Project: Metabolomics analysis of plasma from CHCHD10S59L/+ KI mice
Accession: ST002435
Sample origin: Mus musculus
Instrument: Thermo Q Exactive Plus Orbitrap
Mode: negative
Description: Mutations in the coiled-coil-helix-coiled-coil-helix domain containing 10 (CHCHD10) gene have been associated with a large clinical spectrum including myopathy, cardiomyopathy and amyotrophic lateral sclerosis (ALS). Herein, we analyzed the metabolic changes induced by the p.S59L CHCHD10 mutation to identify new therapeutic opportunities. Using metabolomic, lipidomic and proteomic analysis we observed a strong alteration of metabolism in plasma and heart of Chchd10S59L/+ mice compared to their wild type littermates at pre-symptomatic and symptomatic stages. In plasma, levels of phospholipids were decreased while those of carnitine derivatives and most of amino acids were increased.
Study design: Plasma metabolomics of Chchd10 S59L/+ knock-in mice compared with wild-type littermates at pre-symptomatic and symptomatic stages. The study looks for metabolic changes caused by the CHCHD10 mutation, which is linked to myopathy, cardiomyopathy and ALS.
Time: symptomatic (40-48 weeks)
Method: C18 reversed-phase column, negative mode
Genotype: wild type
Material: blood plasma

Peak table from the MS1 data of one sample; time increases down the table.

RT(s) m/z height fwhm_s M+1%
620 232.127 1.6e5 7 -
620 371.256 8.7e5 3 21
620 399.203 2.4e5 9 -
620 239.090 1.8e5 4 -
621 253.145 3.5e5 4 15
621 291.122 5.4e5 4 -
621 257.140 4.5e5 5 -
621 389.183 2.3e5 9 -
622 440.278 2.8e5 3 -
622 271.156 2.7e5 8 -
622 325.156 1.6e5 3 -
622 333.008 7.0e5 7 -
622 166.087 5.9e5 3 -
622 355.083 2.9e5 3 -
622 234.075 1.6e5 3 -
622 379.059 1.6e5 2 -
623 497.075 4.1e5 4 17
623 118.926 3.6e5 3 -
623 373.056 3.3e5 4 -
623 433.030 2.5e5 4 -
623 603.197 2.3e5 3 -
623 425.267 2.2e5 4 25
623 371.055 1.9e5 3 -
623 609.214 5.4e5 3 26
623 531.198 5.0e5 3 24
623 157.086 5.0e5 3 -
623 351.071 3.9e5 5 17
623 367.224 2.7e5 2 -
623 309.087 2.7e5 3 -
623 325.050 2.3e5 2 -
623 557.200 2.2e5 3 -
623 182.118 2.2e5 3 -
623 324.144 3.1e5 7 20
623 671.185 2.9e5 3 31
623 283.083 2.5e5 3 -
623 381.193 1.9e5 8 -
623 565.063 1.8e5 4 -
623 447.046 1.7e5 3 -
623 377.074 1.6e5 5 -
623 357.240 6.5e5 3 18
623 242.140 4.9e5 44 16
623 370.224 2.9e5 4 -
623 115.039 1.8e5 117 -
623 441.043 1.7e5 5 -
623 375.051 1.7e5 4 -
624 428.112 1.1e6 3 20
624 491.058 6.4e5 5 19
624 118.926 3.4e5 1 -
624 496.100 1.9e5 3 -
624 385.224 3.8e5 11 22
624 169.086 3.5e5 4 -
624 559.046 1.6e5 4 -
624 401.266 1.6e5 4 -
624 153.019 4.6e5 4 -
624 419.059 2.3e5 4 -
624 433.293 2.1e5 3 -
624 343.213 2.3e5 12 -
624 253.106 1.9e5 4 -
625 237.080 1.9e5 14 -
625 273.135 8.0e5 4 -
625 244.119 2.1e5 3 -
625 295.117 3.5e5 6 -
625 215.010 1.6e5 17 -
625 363.105 1.5e5 6 -
626 207.012 5.8e5 9 -
626 242.176 3.8e5 4 -
626 141.091 3.1e5 4 -
626 215.092 1.9e5 10 -
626 227.129 6.9e5 8 -
626 363.019 1.8e5 6 -
627 482.084 5.3e5 4 22
627 255.122 5.7e5 3 13
627 118.926 3.0e5 1 -
627 281.140 1.7e5 5 -
627 200.129 1.0e6 3 12
627 259.119 4.0e5 4 17
627 241.108 2.8e5 4 18
627 313.128 2.1e5 4 -
628 365.198 4.1e5 9 22
628 118.926 3.4e5 5 -
628 323.109 2.4e5 3 -
628 385.235 2.3e5 4 19
628 357.193 1.9e5 5 -
628 296.187 1.8e5 6 -
628 211.097 3.0e5 4 11
629 299.151 4.4e5 4 20
629 239.048 2.9e5 3 -
629 263.129 1.9e5 3 -
629 411.251 2.5e5 8 -
630 153.018 3.1e5 12 -
630 369.240 1.6e5 4 -
630 407.217 1.1e6 3 26
630 253.099 1.9e5 3 29
631 475.205 3.1e5 3 -
631 197.118 5.8e5 5 13
631 289.166 2.8e5 3 17
631 301.039 2.4e5 4 -
631 257.140 5.2e5 8 -
631 239.078 2.3e5 14 -
631 369.229 1.6e5 4 -
632 261.171 7.9e5 3 14
632 239.129 1.8e5 5 -
632 239.090 1.8e5 5 -
632 127.112 1.7e5 4 -
632 214.145 3.9e5 3 10
633 325.166 1.8e5 5 -
633 428.112 1.8e5 4 -
633 360.240 1.7e5 3 -
633 296.148 1.1e6 3 18
633 118.926 3.5e5 2 -
633 266.989 2.1e5 3 -
633 411.158 3.0e5 2 30
633 364.136 2.8e5 3 20
633 179.107 1.7e5 3 -
634 372.240 2.2e5 8 -
634 213.113 6.5e5 4 12
634 214.108 3.1e5 7 -
635 614.332 9.9e5 7 32
635 589.390 4.7e5 2 -
635 273.135 4.4e5 4 17
635 413.267 4.2e5 3 26
635 305.138 4.1e5 4 -
635 61.987 3.7e5 2 -
635 225.113 2.8e5 10 -
635 132.867 2.7e5 11 -
635 301.123 2.1e5 5 -
635 170.118 1.8e5 5 -
636 117.918 9.2e5 38 -
636 132.922 8.5e5 106 -
636 128.949 6.0e5 6 -
636 441.171 5.7e5 4 46
636 118.926 4.8e5 3 -
636 132.941 4.0e5 5 -
636 453.191 2.8e5 4 -
636 100.932 2.3e5 3 -
636 415.282 2.0e5 5 -
636 503.215 3.2e5 3 -
636 217.017 3.0e5 6 -
636 100.925 3.0e5 89 -
636 403.198 2.7e5 6 -
636 682.320 2.3e5 1 -
636 125.023 2.0e5 7 -
636 331.177 1.8e5 3 -
636 373.125 1.5e5 2 -
636 102.956 6.9e5 176 -
636 159.102 6.4e5 9 14
636 169.086 3.1e5 4 -
636 257.159 2.8e5 8 -
636 166.924 2.0e5 32 -
636 225.132 2.0e5 21 -
636 590.394 1.7e5 3 -
637 114.933 8.4e5 22 -
637 113.988 5.1e5 68 -
637 104.953 2.9e5 21 -
637 366.241 2.3e5 5 -
637 126.904 2.0e5 9 -
637 146.960 6.0e5 64 -
637 383.208 3.2e5 21 -
637 266.140 2.6e5 4 -
637 317.161 1.9e5 3 -
637 185.081 4.4e5 4 -
637 387.234 2.6e5 4 -
637 259.119 2.5e5 4 -
637 100.932 2.4e5 3 -
637 467.313 2.3e5 4 -
637 313.166 2.2e5 6 -
637 397.187 2.0e5 7 -
637 341.197 1.9e5 9 -
637 136.891 1.9e5 7 -
637 208.061 5.8e5 4 -
637 141.091 2.8e5 4 -
637 97.930 1.6e5 5 -
638 407.218 3.6e5 3 -
638 276.049 1.5e5 3 -
638 326.234 8.4e5 3 -
638 308.224 5.3e5 2 -
638 388.235 3.4e5 9 -
638 327.193 1.7e5 6 -
638 164.071 3.8e5 4 -
638 252.161 1.7e5 3 -
639 612.317 3.2e5 8 -
639 299.150 3.6e5 4 16
639 199.134 2.7e5 5 -
639 145.050 6.8e5 24 -
639 200.129 5.0e5 3 12
639 341.115 1.6e5 3 -
640 341.245 2.2e5 3 -
640 259.155 2.2e5 5 -
640 537.221 1.8e5 4 31
640 240.124 1.6e5 5 -
641 118.926 3.7e5 2 -
641 84.989 2.4e5 25 -
641 342.229 1.8e5 4 -
641 196.134 1.6e5 3 -
641 346.235 2.5e5 3 -
641 377.120 2.0e5 3 -
642 309.133 7.1e5 3 -
642 538.351 1.7e5 3 43
642 299.045 2.0e5 3 -
642 225.074 7.8e5 3 -
642 141.091 2.7e5 3 -
643 211.058 8.0e5 9 12
643 213.982 5.2e5 5 -
643 305.062 4.1e5 3 13
643 373.050 2.1e5 3 -
643 169.992 7.0e5 6 -
643 113.096 2.3e5 3 -
643 280.967 2.3e5 5 -
643 364.227 1.9e5 7 -
643 158.090 1.9e5 3 -
643 241.145 6.0e5 7 14
643 276.092 2.3e5 4 -
643 221.118 1.8e5 3 -
644 448.948 3.2e5 4 -
644 348.955 2.7e5 4 -
644 185.118 2.1e5 4 -
644 199.097 1.9e5 6 -
644 241.106 3.7e5 3 -
645 207.102 1.9e5 3 -
645 367.213 6.4e5 9 -
645 253.145 4.1e5 3 20
645 285.171 3.9e5 3 -
645 118.926 3.3e5 2 -
645 305.137 2.9e5 4 -
645 278.107 1.9e5 4 -
646 209.118 4.7e5 3 -
646 292.087 1.8e5 8 -
646 197.118 8.2e5 3 12
646 118.926 3.3e5 2 -
646 295.070 2.1e5 3 -
646 153.128 1.8e5 3 -
646 373.086 8.6e5 3 16
646 299.082 8.6e5 3 -
646 326.234 6.7e5 3 21
646 367.069 4.8e5 3 17
646 308.224 4.1e5 3 22
646 441.074 3.0e5 4 23
646 393.229 2.9e5 3 31
646 435.057 2.7e5 3 14
646 475.230 2.6e5 2 27
646 453.248 2.2e5 2 -
646 271.156 3.8e5 4 25
646 337.037 2.5e5 4 -
646 226.145 2.1e5 3 -
647 310.203 7.7e5 4 17
647 458.186 2.2e5 3 -
647 373.243 3.2e5 4 -
647 245.140 2.5e5 8 -
647 301.156 2.2e5 3 -
647 311.177 2.9e5 3 27
647 362.173 2.3e5 3 -
647 370.223 2.0e5 12 -
648 221.082 3.2e5 4 -
648 118.926 3.9e5 3 -
649 287.151 7.2e5 4 19
649 343.159 5.0e5 4 18
649 371.256 3.9e5 3 25
649 309.133 2.1e5 3 -
650 389.032 4.1e5 9 23
650 313.166 5.0e5 4 18
650 214.087 4.8e5 3 14
650 118.926 3.4e5 1 -
650 323.040 1.7e5 9 -
651 188.951 3.9e5 5 -
651 417.214 2.2e5 6 -
651 256.939 2.2e5 6 -
651 256.192 5.4e5 3 21
651 190.948 2.6e5 6 -
651 258.936 1.6e5 5 -
651 409.224 1.6e5 11 -
651 361.203 1.7e5 3 -
652 285.182 2.7e5 3 -
652 299.149 1.5e5 3 -
652 314.198 1.5e5 3 -
652 118.926 3.3e5 2 -
652 267.122 2.5e5 4 -
653 248.091 1.6e5 4 -
653 180.102 7.2e5 4 14
653 121.065 2.4e5 1 -
653 146.960 5.5e5 7 -
653 267.144 2.1e5 45 -
654 209.118 2.8e5 3 19
654 331.177 2.1e5 4 -
654 118.926 3.4e5 2 -
654 259.155 2.2e5 8 -
655 201.149 8.2e5 3 13
655 146.960 4.9e5 3 -
655 303.182 1.8e5 3 -
655 255.124 8.7e5 3 -
656 249.111 7.7e5 3 11
656 469.202 4.3e5 6 41
656 183.138 3.3e5 4 -
656 317.099 1.8e5 3 -
656 193.087 4.4e5 4 -
656 243.124 4.4e5 4 -
656 79.956 1.9e5 3 -
656 359.151 2.7e5 3 -
656 349.003 1.6e5 9 -
656 373.227 1.6e5 6 -
656 355.167 1.8e5 3 -
656 540.366 1.7e5 4 -
657 311.123 1.0e6 4 16
657 213.113 1.0e6 3 12
657 228.160 6.1e5 3 -
657 195.102 5.3e5 3 14
657 379.111 5.0e5 3 13
657 343.061 4.1e5 3 -
657 319.153 3.4e5 4 -
657 539.281 2.9e5 4 34
657 333.105 2.8e5 3 -
657 509.260 1.6e5 2 -
657 264.158 9.2e5 3 -
657 109.985 8.5e5 3 -
657 440.122 3.8e5 4 30
657 243.135 2.6e5 2 -
657 467.148 1.9e5 3 -
657 332.146 1.9e5 3 -
657 508.301 1.8e5 2 -
657 575.330 1.8e5 3 40
657 302.132 1.7e5 3 -
657 342.102 7.5e5 3 21
657 507.342 3.7e5 3 32
657 514.127 2.7e5 4 -
657 371.105 2.7e5 3 -
657 278.153 2.5e5 3 -
657 447.099 1.8e5 5 -
657 389.198 1.6e5 14 -
658 372.135 6.0e5 3 23
658 146.960 4.8e5 2 -
658 300.135 4.4e5 3 -
658 177.091 3.9e5 3 12
658 281.101 1.6e5 4 -
658 446.139 7.4e5 3 22
658 326.129 3.2e5 3 21
658 79.956 2.3e5 2 -
658 241.108 2.1e5 7 -
658 425.035 1.7e5 5 -
658 225.150 3.7e5 3 -
658 466.189 3.3e5 3 28
658 508.109 2.3e5 4 -
658 226.145 2.2e5 4 -
659 287.151 9.1e5 4 19
659 202.022 4.1e5 7 -
659 270.014 2.6e5 8 -
659 146.960 4.1e5 1 -
659 330.981 4.1e5 9 -
659 404.986 3.7e5 8 -
659 79.956 2.6e5 1 -
659 437.217 2.5e5 4 36
659 352.214 1.8e5 3 -
659 336.998 7.4e5 8 14
659 258.982 2.1e5 7 -
660 203.027 5.1e5 6 -
660 207.102 2.3e5 3 -
660 309.133 2.6e5 4 -
660 398.969 2.6e5 6 -
660 271.007 1.6e5 6 -
660 199.097 1.6e5 5 -
660 314.198 1.6e5 4 -
660 79.956 2.3e5 3 -
660 301.120 1.7e5 3 -
660 329.245 1.7e5 2 -
661 118.926 3.4e5 3 -
661 146.960 5.1e5 3 -
661 261.026 2.2e5 10 -
661 472.973 1.8e5 4 -
661 257.176 1.9e5 4 -
662 191.107 2.9e5 3 -
662 254.148 1.6e5 3 -
662 114.933 6.3e5 34 -
662 303.172 4.2e5 3 17
662 321.133 2.3e5 3 34
662 209.154 4.1e5 3 18
662 178.123 1.8e5 3 -
662 268.156 1.7e5 3 -
662 253.145 9.2e5 4 -
662 323.148 6.7e5 3 17
662 333.136 3.2e5 61 -
662 290.198 2.6e5 3 -
662 391.136 1.9e5 3 -
662 273.135 1.8e5 5 -
662 400.246 1.6e5 3 -
663 272.187 7.3e5 4 19
663 304.214 7.1e5 4 17
663 118.926 3.4e5 2 -
663 250.076 2.5e5 11 -
663 367.261 1.8e5 3 -
663 273.171 1.6e5 3 -
663 294.185 1.6e5 3 -
663 395.256 4.8e5 4 30
663 262.145 3.4e5 3 15
664 118.926 3.2e5 2 -
664 84.989 2.4e5 23 -
664 239.129 2.2e5 6 22
664 325.166 1.9e5 3 -
664 392.206 4.1e5 6 22
664 145.050 5.9e5 59 -
664 209.118 2.7e5 4 -
664 290.029 1.6e5 9 -
664 353.234 2.9e5 5 25
